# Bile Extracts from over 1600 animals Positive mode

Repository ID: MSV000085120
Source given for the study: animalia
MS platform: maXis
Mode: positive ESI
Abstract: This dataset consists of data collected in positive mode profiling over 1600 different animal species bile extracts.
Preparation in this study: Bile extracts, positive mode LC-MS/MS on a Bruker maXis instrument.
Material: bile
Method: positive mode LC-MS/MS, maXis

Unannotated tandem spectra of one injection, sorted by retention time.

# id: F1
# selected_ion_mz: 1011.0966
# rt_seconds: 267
m/z (Th),I
464.2816,100
522.2856,47
482.2930,45
494.2927,31
465.2849,28
512.3044,19
500.3027,17
530.3153,17
523.2879,16
999.6043,13

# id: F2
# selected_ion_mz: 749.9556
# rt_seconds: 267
m/z (Th),I
464.2815,100
465.2857,32
482.2922,12
466.2837,10
483.2964,4
339.2656,3
201.1633,2
500.3012,2
467.2806,2

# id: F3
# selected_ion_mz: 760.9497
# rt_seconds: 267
m/z (Th),I
464.2811,100
522.2855,52
465.2858,27
504.2732,20
486.2635,20
523.2910,16
494.2920,14
482.2923,12
466.2834,9
505.2793,8

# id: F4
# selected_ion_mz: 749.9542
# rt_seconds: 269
m/z (Th),I
464.2816,100
465.2854,31
482.2940,12
466.2833,9
483.2970,4
339.2658,3
500.3025,3
201.1641,2

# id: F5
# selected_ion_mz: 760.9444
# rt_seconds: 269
m/z (Th),I
464.2813,100
522.2849,54
465.2855,27
486.2628,26
504.2750,24
523.2901,18
482.2899,13
494.2923,11
505.2754,9
466.2754,7

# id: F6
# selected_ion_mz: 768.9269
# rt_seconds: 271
m/z (Th),I
464.2818,100
465.2872,37
494.2942,34
522.2838,23
495.2949,12
466.2804,12
504.2741,10
482.2930,8
339.2716,7
486.2654,7

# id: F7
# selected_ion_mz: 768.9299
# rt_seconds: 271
m/z (Th),I
464.2817,100
465.2837,38
494.2914,24
522.2844,20
495.2918,13
466.2853,12
482.2901,11
504.2753,10
486.2627,8
502.2315,7

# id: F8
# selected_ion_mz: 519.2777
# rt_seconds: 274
m/z (Th),I
486.2638,100
148.0026,59
464.2831,48
502.2281,26
504.2703,20
465.2870,18
201.1655,12
339.2629,8
126.0200,8
487.2723,7

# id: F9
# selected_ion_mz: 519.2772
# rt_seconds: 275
m/z (Th),I
486.2632,100
464.2807,51
148.0027,48
502.2259,23
504.2765,18
465.2844,17
339.2673,14
487.2686,7
201.1626,7
503.2316,6

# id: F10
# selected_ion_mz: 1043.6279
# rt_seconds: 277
m/z (Th),I
508.3068,100
509.3113,28
464.2831,22
526.3191,19
544.3314,11
510.3026,11
170.0477,10
527.3245,7
522.2891,7
544.2719,7

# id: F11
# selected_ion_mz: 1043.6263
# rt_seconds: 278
m/z (Th),I
508.3089,100
509.3104,31
464.2818,25
526.3166,19
544.3300,9
465.2848,9
510.3100,9
170.0488,8
522.2859,8
339.2671,7

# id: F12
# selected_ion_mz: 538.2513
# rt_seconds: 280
m/z (Th),I
538.2476,100
520.2429,25
502.2338,10
521.2408,8
464.2860,8
148.0105,4
178.0134,4
522.2479,4
486.2181,4
503.2187,4

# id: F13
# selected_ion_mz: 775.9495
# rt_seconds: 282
m/z (Th),I
464.2802,100
522.2861,79
494.2942,56
465.2878,43
504.2752,42
486.2592,32
523.2836,27
552.3036,26
530.3134,17
495.3018,16

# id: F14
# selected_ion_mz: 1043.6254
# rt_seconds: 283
m/z (Th),I
508.3079,100
509.3096,33
464.2832,22
526.3188,19
544.3297,8
510.3105,8
170.0486,7
465.2867,7
522.2852,7
544.2715,7

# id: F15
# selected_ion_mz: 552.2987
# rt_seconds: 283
m/z (Th),I
178.0132,100
475.3366,71
516.2790,39
202.0682,25
457.3221,15
532.3188,14
534.2830,14
127.0336,14
498.2650,14
160.0058,11

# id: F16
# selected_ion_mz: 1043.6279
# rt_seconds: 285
m/z (Th),I
508.3077,100
509.3111,35
464.2819,23
526.3190,19
170.0477,10
510.3087,9
544.3301,7
527.3221,6
465.2875,6
494.2943,5

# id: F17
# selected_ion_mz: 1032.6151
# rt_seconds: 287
m/z (Th),I
464.2812,100
465.2866,28
482.2935,20
494.2929,12
417.3338,11
466.2854,9
500.3052,7
483.2954,6
495.2954,6
399.3269,5

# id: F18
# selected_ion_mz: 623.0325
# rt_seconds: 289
m/z (Th),I
540.0062,100
623.0328,97
477.9904,41
558.0174,31
475.9947,25
393.9701,22
455.9858,19
413.9778,15
331.9537,14
415.9699,13

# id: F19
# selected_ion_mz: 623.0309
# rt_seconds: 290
m/z (Th),I
540.0073,100
623.0324,96
477.9885,41
558.0182,34
393.9710,24
455.9865,21
475.9948,20
415.9746,13
541.0071,13
413.9795,13

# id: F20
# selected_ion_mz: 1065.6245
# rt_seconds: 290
m/z (Th),I
417.3355,100
494.2930,58
497.2917,51
399.3256,41
479.2826,34
418.3391,29
495.2955,21
512.3046,17
400.3306,13
498.2962,13

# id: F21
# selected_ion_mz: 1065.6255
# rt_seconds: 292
m/z (Th),I
494.2915,100
417.3327,67
497.2919,43
495.2941,41
399.3253,39
512.3027,24
479.2810,24
498.3029,19
530.3096,19
418.3405,18

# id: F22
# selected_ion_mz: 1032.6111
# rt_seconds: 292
m/z (Th),I
464.2831,100
494.2930,63
465.2845,33
495.2935,25
482.2907,21
512.3077,16
417.3346,10
466.2769,9
339.2641,8
496.2892,6

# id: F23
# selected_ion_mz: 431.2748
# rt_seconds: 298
m/z (Th),I
431.2802,100
203.1088,4
241.1822,4
374.1913,3
107.0863,3
135.1118,3
241.1442,3
269.0999,3
305.1351,3
159.1149,2

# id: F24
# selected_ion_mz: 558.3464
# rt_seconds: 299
m/z (Th),I
126.0217,100
184.0726,79
504.3175,55
475.3412,50
201.1620,43
522.3231,42
236.0576,40
283.2425,34
215.1792,33
379.2926,31

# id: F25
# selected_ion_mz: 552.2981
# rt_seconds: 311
m/z (Th),I
178.0142,100
516.2704,36
498.2661,19
517.2734,17
534.2842,12
160.0043,12
475.3399,10
552.2995,7
518.2860,6
180.0172,6

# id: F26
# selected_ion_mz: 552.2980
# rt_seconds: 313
m/z (Th),I
178.0137,100
516.2745,36
148.0042,16
534.2728,12
498.2563,11
517.2798,9
499.2733,8
514.3015,7
179.0180,7
160.0026,6

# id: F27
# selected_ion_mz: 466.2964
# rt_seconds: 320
m/z (Th),I
184.0747,100
126.0193,19
405.2624,10
285.2435,8
177.1308,8
149.1344,8
323.2621,7
159.1150,7
464.2770,7
189.1577,7

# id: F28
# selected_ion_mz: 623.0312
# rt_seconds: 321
m/z (Th),I
540.0035,100
623.0308,97
477.9890,35
558.0178,30
455.9895,23
475.9980,23
393.9689,20
413.9756,14
331.9561,13
415.9696,11

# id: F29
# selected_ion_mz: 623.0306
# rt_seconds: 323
m/z (Th),I
540.0071,100
623.0322,97
477.9895,34
475.9907,31
558.0181,30
393.9718,27
455.9878,24
413.9752,14
415.9748,13
331.9549,13

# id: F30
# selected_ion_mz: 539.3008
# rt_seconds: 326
m/z (Th),I
441.3315,100
184.0731,73
442.3368,34
459.3425,19
506.3308,10
201.1624,6
460.3426,5
443.3413,5
381.3148,4
109.1005,4

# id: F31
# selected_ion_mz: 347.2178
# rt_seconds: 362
m/z (Th),I
105.0318,100
347.2127,83
106.0349,50
163.0725,40
164.0812,35
165.0784,29
143.0849,22
307.1489,21
135.1180,17
308.1573,14

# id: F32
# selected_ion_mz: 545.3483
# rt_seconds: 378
m/z (Th),I
184.0721,100
104.1068,15
315.1654,13
485.2651,11
545.3431,10
146.9822,7
185.0766,7
195.0987,6
105.1084,4
487.2740,4

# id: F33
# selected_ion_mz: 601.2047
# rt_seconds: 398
m/z (Th),I
601.2030,100
184.0719,84
233.0782,66
381.0918,39
341.3038,25
479.1670,22
342.3055,10
321.1769,10
382.0993,10
185.0751,8

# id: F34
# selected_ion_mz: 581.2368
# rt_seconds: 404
m/z (Th),I
581.2361,100
361.1255,67
459.1964,24
362.1315,11
243.0948,10
460.2015,9
261.1094,9
239.0875,9
579.3538,8
337.1654,4

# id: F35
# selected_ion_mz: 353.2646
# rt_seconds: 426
m/z (Th),I
353.2651,100
184.0746,14
331.2183,13
107.0862,10
109.0900,9
223.0457,9
161.1246,8
332.2199,8
167.0034,7
331.1704,7

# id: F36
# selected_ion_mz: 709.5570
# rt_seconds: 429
m/z (Th),I
353.2644,100
379.2799,77
354.2688,22
380.2841,20
184.0727,5
377.2680,3
365.1362,3
381.2907,2

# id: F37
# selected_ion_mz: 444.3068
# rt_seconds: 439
m/z (Th),I
444.3089,100
184.0686,15
441.2814,10
101.0554,9
95.0747,8
441.3149,7
442.2657,7
313.2589,6
379.2775,6
251.1227,5

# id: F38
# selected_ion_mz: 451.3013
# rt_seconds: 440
m/z (Th),I
451.3012,100
184.0728,11
449.3022,9
159.1122,8
109.0677,7
203.1359,5
211.1412,5
125.1184,5
449.3568,5
140.0237,4

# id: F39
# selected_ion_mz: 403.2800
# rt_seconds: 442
m/z (Th),I
403.2800,100
375.2823,4
401.2604,3
159.1202,3
173.1356,3
147.1163,3
157.1011,3
199.1492,2
133.1016,2
385.2764,2

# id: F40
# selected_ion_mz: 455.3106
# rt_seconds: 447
m/z (Th),I
455.3105,100
315.1558,5
184.0781,2
453.3028,2
143.0718,2
375.2891,2
135.1139,1
95.0868,1
316.1635,1
375.2600,1

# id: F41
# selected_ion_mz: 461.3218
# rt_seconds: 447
m/z (Th),I
461.3220,100
443.3145,43
443.2869,24
397.2632,19
444.3125,13
184.0761,11
458.2967,10
414.2721,9
371.2162,9
399.2756,9

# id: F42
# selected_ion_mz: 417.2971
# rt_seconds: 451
m/z (Th),I
417.2983,100
399.2666,15
184.0721,13
371.2198,12
371.2595,11
189.1620,10
415.2959,9
132.0926,8
95.0876,7
98.1005,6

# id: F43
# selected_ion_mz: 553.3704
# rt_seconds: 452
m/z (Th),I
553.3700,100
241.1045,45
313.2732,7
242.1117,7
551.3564,5
177.0499,4
223.0935,3
297.1322,3
184.0729,2
314.2670,2

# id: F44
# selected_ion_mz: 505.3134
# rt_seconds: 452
m/z (Th),I
505.3150,100
193.0446,9
503.3304,8
195.0523,5
313.2703,4
502.3776,3
314.2556,3
249.0728,3
223.0767,3
129.0542,3

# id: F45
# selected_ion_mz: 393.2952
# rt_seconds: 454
m/z (Th),I
393.2978,100
118.0837,8
133.1210,6
111.1206,6
216.0068,6
107.0880,6
144.0845,5
201.0225,5
121.0314,5
391.3133,5

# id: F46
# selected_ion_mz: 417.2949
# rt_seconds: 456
m/z (Th),I
399.2863,100
417.2935,72
400.2894,17
401.2969,4
377.3062,3
378.3092,3
159.1211,3
131.0866,2
377.2684,2
151.1126,2

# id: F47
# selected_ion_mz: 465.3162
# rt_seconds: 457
m/z (Th),I
465.3189,100
313.2749,15
153.0533,7
314.2771,4
119.0862,3
187.1455,3
109.1040,2
184.0714,2
294.3156,2
211.1018,2

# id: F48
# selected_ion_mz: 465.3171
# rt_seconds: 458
m/z (Th),I
465.3171,100
313.2722,17
153.0512,11
314.2755,6
187.0949,3
257.2436,2
209.0772,2
463.3361,2
335.2594,2
95.0862,2

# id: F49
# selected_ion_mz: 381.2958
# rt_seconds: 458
m/z (Th),I
381.2939,100
249.1820,15
105.0700,10
133.0972,8
189.1581,8
185.1282,7
379.2691,7
123.0755,7
147.1122,7
187.1417,7

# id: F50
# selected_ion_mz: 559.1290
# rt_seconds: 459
m/z (Th),I
559.1247,100
184.0707,21
557.3574,20
137.0948,16
247.0621,12
359.2469,10
195.1041,10
313.2735,10
119.0860,9
130.0311,9

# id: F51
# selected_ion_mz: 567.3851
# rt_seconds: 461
m/z (Th),I
567.3843,100
255.1221,15
565.3499,6
313.2737,4
255.0840,3
311.1518,3
184.0744,3
314.2730,2
451.2957,2
256.1243,2

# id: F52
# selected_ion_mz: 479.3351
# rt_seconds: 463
m/z (Th),I
479.3341,100
167.0683,18
313.2730,12
477.3117,5
165.1250,4
223.0958,4
165.0706,4
124.9976,3
133.0149,3
151.0191,3

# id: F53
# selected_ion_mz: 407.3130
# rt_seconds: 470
m/z (Th),I
205.1959,100
149.1263,92
315.2735,88
147.1141,86
161.1281,83
104.9704,80
184.0765,77
199.1155,77
159.1152,76
331.2931,75

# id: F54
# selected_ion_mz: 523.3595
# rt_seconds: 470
m/z (Th),I
523.3609,100
211.0952,34
184.0743,25
521.3409,10
313.2800,9
140.0669,8
341.3080,7
211.0614,7
212.0942,6
521.3970,5

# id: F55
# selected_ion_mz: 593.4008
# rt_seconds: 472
m/z (Th),I
593.4000,100
281.1364,21
313.2668,5
337.1644,4
591.3812,4
283.1179,3
282.1380,3
591.3469,3
283.1495,3
129.0704,2

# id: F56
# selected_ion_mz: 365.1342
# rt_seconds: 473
m/z (Th),I
149.0221,100
150.0215,13
159.1073,5
131.0824,5
123.1141,4
137.1307,4
243.1007,4
190.0494,4
163.0740,4
121.0286,4

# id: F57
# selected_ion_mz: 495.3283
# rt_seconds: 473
m/z (Th),I
495.3280,100
183.0631,13
493.3399,13
313.2671,9
123.0789,5
239.1245,4
184.0749,4
147.0751,3
181.0899,3
165.0964,3

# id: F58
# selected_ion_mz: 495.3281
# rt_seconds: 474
m/z (Th),I
495.3259,100
313.2710,23
183.0636,13
493.3515,12
184.0721,9
165.0885,7
121.0634,6
123.0809,5
95.0897,5
109.0990,4

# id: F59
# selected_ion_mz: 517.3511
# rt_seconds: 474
m/z (Th),I
205.0839,100
517.3476,92
313.2755,23
206.0891,10
261.1061,9
184.0730,9
314.2726,5
313.1956,5
515.3737,5
123.1094,4

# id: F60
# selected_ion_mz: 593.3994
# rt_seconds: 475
m/z (Th),I
593.4000,100
281.1363,31
591.3877,16
283.1202,6
184.0707,5
313.2803,5
282.1372,5
233.1163,5
283.1501,4
143.0870,4

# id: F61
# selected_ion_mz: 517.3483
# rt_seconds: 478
m/z (Th),I
517.3474,100
205.0818,23
313.2740,5
261.1055,3
184.0742,2
206.0864,2
262.1110,1
207.0946,1
377.1925,1
473.3113,1

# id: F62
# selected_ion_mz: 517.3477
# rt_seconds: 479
m/z (Th),I
517.3480,100
229.2146,43
230.2178,34
205.0850,27
257.2427,12
258.2449,10
261.1121,8
231.2165,6
248.2287,6
313.2705,6

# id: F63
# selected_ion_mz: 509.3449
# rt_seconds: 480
m/z (Th),I
509.3413,100
229.2156,42
197.0764,20
507.3609,19
257.2448,19
247.2245,11
313.2730,9
506.3558,5
256.2635,4
270.2442,3

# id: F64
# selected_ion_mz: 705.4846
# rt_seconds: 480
m/z (Th),I
184.0726,100
705.4864,51
703.4756,23
702.4626,10
185.0752,9
393.2232,8
391.2116,3
395.2339,2
394.2238,2

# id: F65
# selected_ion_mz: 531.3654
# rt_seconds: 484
m/z (Th),I
531.3646,100
219.0970,20
313.2717,7
275.1262,5
494.2883,3
156.0320,3
177.1238,2
285.2462,2
193.0784,2
529.3701,2

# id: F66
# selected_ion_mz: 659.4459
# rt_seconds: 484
m/z (Th),I
659.4476,100
657.4592,42
347.1807,26
313.2755,9
348.1773,5
403.2113,4
345.1631,4
375.2065,3
311.2559,3
531.3549,3

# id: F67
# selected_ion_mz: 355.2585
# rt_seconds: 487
m/z (Th),I
355.2573,100
119.0828,12
269.2255,11
187.1492,11
159.1182,10
171.1207,9
95.0825,8
133.0997,8
229.1578,7
109.1030,6

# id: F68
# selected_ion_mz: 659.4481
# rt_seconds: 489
m/z (Th),I
659.4471,100
657.4301,34
347.1799,16
313.2718,12
639.4333,11
403.2116,5
375.2022,4
349.1904,4
491.3337,4
285.2441,4

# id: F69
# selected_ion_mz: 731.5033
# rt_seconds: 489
m/z (Th),I
731.4968,100
729.4820,44
184.0730,42
338.1079,16
413.2687,16
337.1046,16
419.2377,12
365.1369,11
728.4927,8
420.2490,8

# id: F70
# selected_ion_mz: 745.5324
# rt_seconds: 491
m/z (Th),I
413.2627,100
414.2659,27
301.1404,14
355.2562,5
415.2668,4
189.0153,4
743.4817,3
302.1417,2

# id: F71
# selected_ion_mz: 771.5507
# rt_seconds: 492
m/z (Th),I
413.2628,100
414.2676,30
301.1405,13
415.2731,5
381.2733,5
184.0720,4
189.0167,3
171.0077,2
302.1396,2

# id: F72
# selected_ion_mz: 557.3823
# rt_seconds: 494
m/z (Th),I
557.3801,100
245.1145,25
301.1421,6
313.2791,6
246.1179,3
302.1528,2
216.9200,2
302.1254,2
555.3516,2
213.1621,1

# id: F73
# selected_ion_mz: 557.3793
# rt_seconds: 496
m/z (Th),I
557.3787,100
245.1146,12
301.1341,11
555.3593,8
184.0717,6
313.2800,6
147.1216,5
285.2472,5
246.1060,5
219.2117,4

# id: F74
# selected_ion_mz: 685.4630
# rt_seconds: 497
m/z (Th),I
685.4629,100
184.0709,28
683.4516,22
373.1989,17
313.2718,6
413.2633,6
374.2037,6
371.1813,5
429.2185,4
375.2019,4

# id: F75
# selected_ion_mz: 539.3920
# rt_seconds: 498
m/z (Th),I
539.3890,100
271.2622,74
181.0832,28
200.9496,18
243.2301,18
272.2660,15
537.3882,12
227.1245,11
495.2991,10
313.2812,9

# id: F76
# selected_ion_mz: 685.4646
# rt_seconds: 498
m/z (Th),I
685.4656,100
184.0728,37
683.4461,31
373.1950,19
374.1976,6
313.2767,6
429.2206,6
371.1806,6
375.2109,5
682.4294,3

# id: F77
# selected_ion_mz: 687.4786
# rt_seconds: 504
m/z (Th),I
184.0742,100
687.4799,64
685.4673,32
375.2095,13
313.2678,7
684.4675,6
377.2239,6
373.1940,5
185.0786,4
314.2774,3

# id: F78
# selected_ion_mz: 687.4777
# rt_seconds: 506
m/z (Th),I
687.4773,100
184.0720,85
685.4625,31
375.2115,13
313.2708,8
684.4585,5
373.1989,4
547.3660,4
431.2327,4
185.0744,3

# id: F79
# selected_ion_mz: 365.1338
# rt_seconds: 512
m/z (Th),I
284.2916,100
365.1332,18
285.2924,14
284.2276,5
243.0983,4
95.0847,4
165.1292,4
158.9672,3
109.0935,3
244.1151,3

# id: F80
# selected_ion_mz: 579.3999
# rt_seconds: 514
m/z (Th),I
579.3998,100
577.4185,23
577.4623,19
577.3831,11
247.1665,9
307.2262,8
313.2682,7
149.0923,6
494.3804,5
309.2543,5

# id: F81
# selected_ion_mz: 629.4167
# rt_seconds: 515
m/z (Th),I
629.4160,100
627.4588,36
313.2745,8
319.1843,6
325.2110,6
311.2587,5
381.2420,5
305.2170,5
303.2271,4
327.1869,4

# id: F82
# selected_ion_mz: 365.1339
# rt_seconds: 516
m/z (Th),I
284.2946,100
365.1369,78
285.3019,19
171.1194,10
243.0941,7
194.1088,6
97.0628,6
179.1443,6
199.1570,5
214.1903,5

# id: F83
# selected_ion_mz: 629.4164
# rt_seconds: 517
m/z (Th),I
629.4177,100
627.4562,78
343.2231,9
313.2755,8
627.3339,7
626.4455,6
344.2202,5
145.1005,5
319.1737,4
311.2678,4

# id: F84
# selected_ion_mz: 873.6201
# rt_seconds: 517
m/z (Th),I
455.3104,100
441.2943,92
456.3148,32
442.3013,27
457.3137,5
315.1545,3
443.3012,3
226.9495,3

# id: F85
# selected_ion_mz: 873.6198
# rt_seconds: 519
m/z (Th),I
455.3098,100
441.2945,90
456.3147,32
442.2974,26
457.3195,5
443.3001,4
226.9491,3
456.2285,2

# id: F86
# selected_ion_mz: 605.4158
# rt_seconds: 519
m/z (Th),I
605.4149,100
603.4570,72
303.2282,11
603.3676,8
602.4166,7
291.1916,6
305.2110,6
355.2190,6
313.2611,6
220.1552,5

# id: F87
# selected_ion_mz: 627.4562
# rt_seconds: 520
m/z (Th),I
627.4551,100
625.4348,18
313.2715,10
315.1901,9
371.2169,4
311.2559,3
297.1780,3
285.2452,3
131.0865,3
343.2236,2

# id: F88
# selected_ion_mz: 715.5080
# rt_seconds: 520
m/z (Th),I
715.5070,100
713.4977,59
184.0729,49
403.2454,24
405.2487,11
401.2170,10
712.4750,9
713.3260,6
712.4274,6
535.3652,5

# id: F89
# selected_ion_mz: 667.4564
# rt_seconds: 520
m/z (Th),I
667.4526,100
317.2440,18
355.1873,16
665.4602,13
185.0532,12
313.2700,9
357.2030,6
411.2137,6
214.0982,5
356.1878,5

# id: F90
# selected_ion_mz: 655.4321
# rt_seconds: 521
m/z (Th),I
655.4358,100
653.4666,60
345.2047,29
652.4406,11
305.2159,9
344.2036,7
385.2784,7
351.2325,6
401.2410,6
325.2088,5

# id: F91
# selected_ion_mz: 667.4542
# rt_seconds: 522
m/z (Th),I
667.4518,100
355.1825,18
665.4407,16
317.2442,15
185.0556,14
357.1938,8
313.2644,8
359.2112,7
356.1931,7
664.4640,6

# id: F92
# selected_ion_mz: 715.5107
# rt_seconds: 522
m/z (Th),I
715.5106,100
713.4972,53
184.0714,28
403.2476,15
405.2661,8
712.4820,7
401.2275,7
581.4164,6
405.2235,5
407.2735,4

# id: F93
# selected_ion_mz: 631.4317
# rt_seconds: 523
m/z (Th),I
631.4324,100
629.4709,26
628.4606,25
629.4291,15
303.2309,8
305.2084,7
313.2772,6
311.2383,5
355.2268,5
147.1139,4

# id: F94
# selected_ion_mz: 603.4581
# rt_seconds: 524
m/z (Th),I
603.4540,100
601.4396,30
313.2748,14
291.1899,12
275.1990,10
274.1821,7
273.1780,7
347.1998,6
183.1239,6
285.2390,5

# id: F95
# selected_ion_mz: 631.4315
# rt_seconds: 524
m/z (Th),I
631.4320,100
629.4649,13
629.4316,13
628.4568,7
313.2669,5
333.2381,2
355.2272,2
299.1961,2
303.2183,2
314.2810,2

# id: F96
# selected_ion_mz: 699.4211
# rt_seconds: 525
m/z (Th),I
631.4318,100
632.4367,45
697.4934,19
633.4381,9
264.2699,8
184.0728,7
390.2513,7
446.2882,5
696.4877,4
313.2744,4

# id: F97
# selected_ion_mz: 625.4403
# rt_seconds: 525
m/z (Th),I
622.0264,100
625.4444,79
623.0292,39
313.1759,26
540.0022,19
555.4003,12
313.2738,12
314.1826,11
623.4841,10
477.9911,9

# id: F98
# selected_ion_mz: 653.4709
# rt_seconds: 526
m/z (Th),I
653.4712,100
651.4601,13
341.2059,11
650.4912,5
313.2672,4
397.2376,4
345.2028,3
650.4407,2
582.4241,2
343.2165,2

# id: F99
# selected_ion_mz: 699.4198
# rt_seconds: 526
m/z (Th),I
631.4313,100
632.4338,44
697.4977,26
633.4361,10
264.2722,9
696.4854,8
184.0702,8
390.2550,7
697.4224,7
446.2858,6

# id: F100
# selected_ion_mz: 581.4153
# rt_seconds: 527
m/z (Th),I
581.4142,100
579.4302,10
309.2370,9
579.3899,8
313.2760,7
249.1819,7
579.4779,5
148.9242,5
105.0673,5
121.1032,4

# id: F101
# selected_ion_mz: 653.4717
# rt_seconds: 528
m/z (Th),I
653.4733,100
651.4607,13
341.2068,13
651.4905,12
651.4258,10
313.2698,8
397.2285,7
650.4967,6
650.4461,4
582.4152,3

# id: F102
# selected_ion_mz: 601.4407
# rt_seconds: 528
m/z (Th),I
601.4362,100
289.1756,25
313.2776,17
293.2120,7
599.3718,6
346.2156,5
175.1067,5
345.2037,4
599.4547,4
271.1645,4

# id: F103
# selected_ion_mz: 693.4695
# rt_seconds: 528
m/z (Th),I
693.4681,100
381.2035,22
691.4861,17
185.0566,15
690.4954,11
345.2010,6
313.2709,6
383.2228,6
437.2357,6
214.0909,5

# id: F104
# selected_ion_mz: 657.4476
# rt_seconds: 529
m/z (Th),I
657.4473,100
654.4756,17
655.4733,10
347.2180,8
403.2411,2
313.2773,2
348.2266,2
653.4791,2
327.1945,2
381.2290,2

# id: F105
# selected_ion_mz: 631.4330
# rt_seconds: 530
m/z (Th),I
629.4726,100
631.4336,72
313.2697,11
317.2142,10
628.4802,6
95.0842,5
317.1788,5
134.0944,5
147.1026,5
373.2304,4

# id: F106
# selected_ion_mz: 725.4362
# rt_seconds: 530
m/z (Th),I
657.4454,100
658.4521,54
659.4575,13
723.5090,5
381.2266,5
659.4022,4
321.1875,3
722.4980,3
722.5586,3
723.4443,3

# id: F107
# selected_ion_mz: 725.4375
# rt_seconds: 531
m/z (Th),I
657.4509,100
658.4506,45
659.4565,12
658.3707,11
723.5072,10
658.3109,5
722.5654,4
660.4547,3
722.5105,3
655.4432,3

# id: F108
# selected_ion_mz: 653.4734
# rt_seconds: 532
m/z (Th),I
651.4628,100
653.4736,95
339.1885,29
341.2049,14
313.2717,10
651.3490,8
340.1899,6
397.2310,5
342.1979,5
396.2239,5

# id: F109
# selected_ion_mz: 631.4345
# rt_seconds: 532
m/z (Th),I
629.4708,100
313.2651,20
218.1488,13
629.3478,10
248.2009,10
317.1787,9
314.2785,8
149.1305,8
317.2077,8
628.4633,7

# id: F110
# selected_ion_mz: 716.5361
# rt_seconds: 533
m/z (Th),I
716.5384,100
404.2720,11
714.5155,8
403.2448,7
405.2679,6
713.5007,5
399.2426,3
184.0716,3
657.4520,3
460.2952,2

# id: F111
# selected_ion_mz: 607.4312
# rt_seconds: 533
m/z (Th),I
605.4705,100
607.4264,28
604.4673,25
293.2041,17
349.2361,6
313.2692,6
605.2815,4
605.3243,4
121.0988,4
151.1086,4

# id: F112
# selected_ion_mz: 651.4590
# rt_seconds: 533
m/z (Th),I
651.4557,100
339.1905,34
649.4999,26
395.2196,13
335.2939,12
313.2692,10
340.1950,9
341.2053,9
648.4984,8
336.2865,8

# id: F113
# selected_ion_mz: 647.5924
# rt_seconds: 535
m/z (Th),I
335.2912,100
336.2964,27
645.4700,22
313.2726,19
645.4187,12
147.0765,11
335.2113,9
339.1916,9
313.3068,8
644.4807,8

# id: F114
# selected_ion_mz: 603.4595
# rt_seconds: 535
m/z (Th),I
603.4586,100
291.1936,19
601.4437,10
292.1933,5
313.2666,5
347.2164,4
289.1808,3
319.2193,2
601.5161,2
177.1295,2

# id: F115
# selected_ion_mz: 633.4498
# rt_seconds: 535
m/z (Th),I
633.4470,100
631.4949,32
631.4537,26
220.1698,22
248.1989,7
313.2683,7
331.2605,6
630.4659,6
314.2753,5
304.2214,5

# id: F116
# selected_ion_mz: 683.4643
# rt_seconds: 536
m/z (Th),I
683.4645,100
681.4986,6
373.2288,6
681.4619,5
381.2402,4
333.2502,3
680.5032,3
382.2438,2
325.2179,2
429.2570,2

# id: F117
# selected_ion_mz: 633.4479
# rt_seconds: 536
m/z (Th),I
633.4469,100
220.1686,93
631.4846,62
221.1745,19
304.2222,9
313.2737,7
248.1996,7
378.2587,6
396.2744,6
309.2391,5

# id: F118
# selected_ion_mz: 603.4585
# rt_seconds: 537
m/z (Th),I
603.4580,100
291.1880,25
601.4241,10
347.2210,7
313.2712,6
348.2231,4
292.1895,4
347.1818,3
258.2426,3
289.1771,2
